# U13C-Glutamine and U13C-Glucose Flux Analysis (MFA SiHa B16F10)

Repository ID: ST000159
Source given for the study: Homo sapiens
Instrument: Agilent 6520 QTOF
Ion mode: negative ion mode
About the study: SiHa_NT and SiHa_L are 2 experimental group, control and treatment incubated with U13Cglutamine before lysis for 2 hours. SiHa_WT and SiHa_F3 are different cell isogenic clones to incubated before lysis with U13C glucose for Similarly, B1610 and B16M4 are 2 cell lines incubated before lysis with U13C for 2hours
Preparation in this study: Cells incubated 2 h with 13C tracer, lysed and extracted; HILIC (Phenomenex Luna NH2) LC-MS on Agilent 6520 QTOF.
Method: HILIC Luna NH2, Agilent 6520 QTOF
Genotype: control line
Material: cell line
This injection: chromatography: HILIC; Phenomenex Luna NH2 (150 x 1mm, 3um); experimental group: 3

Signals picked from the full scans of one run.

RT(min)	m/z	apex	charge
11.75	608.978	1.1e3	-
11.76	143.021	3.0e3	-
11.76	550.942	1.8e3	-
11.76	259.115	1.6e3	-
11.76	608.969	1.3e3	-
11.76	441.944	1.2e3	-
11.78	493.992	2.1e3	-
11.78	59.085	1.5e3	-
11.78	118.969	1.4e3	-
11.78	732.880	1.4e3	-
11.78	546.896	1.1e3	-
11.80	99.006	2.1e3	-
11.80	792.891	1.8e3	-
11.80	177.982	1.4e3	-
11.80	708.887	1.1e3	-
11.81	225.099	2.3e3	-
11.81	650.881	1.5e3	-
11.81	418.959	1.3e3	-
11.81	716.908	1.2e3	-
11.81	528.957	1.1e3	-
11.83	610.943	9.8e2	-
11.85	874.885	1.4e3	-
11.85	247.982	1.3e3	-
11.86	178.981	1.3e3	-
11.86	494.996	1.2e3	-
11.88	544.919	2.1e3	-
11.90	466.952	1.6e3	-
11.90	336.961	1.3e3	-
11.90	120.036	1.2e3	-
11.90	762.942	1.1e3	-
11.90	766.809	1.0e3	-
11.91	436.962	9.9e2	-
11.93	257.050	2.3e3	-
11.93	225.095	1.7e3	-
11.93	548.951	1.3e3	-
11.95	193.056	1.6e3	-
11.96	327.045	1.5e3	-
11.96	192.069	1.3e3	-
11.96	704.861	1.3e3	-
11.96	816.861	1.0e3	-
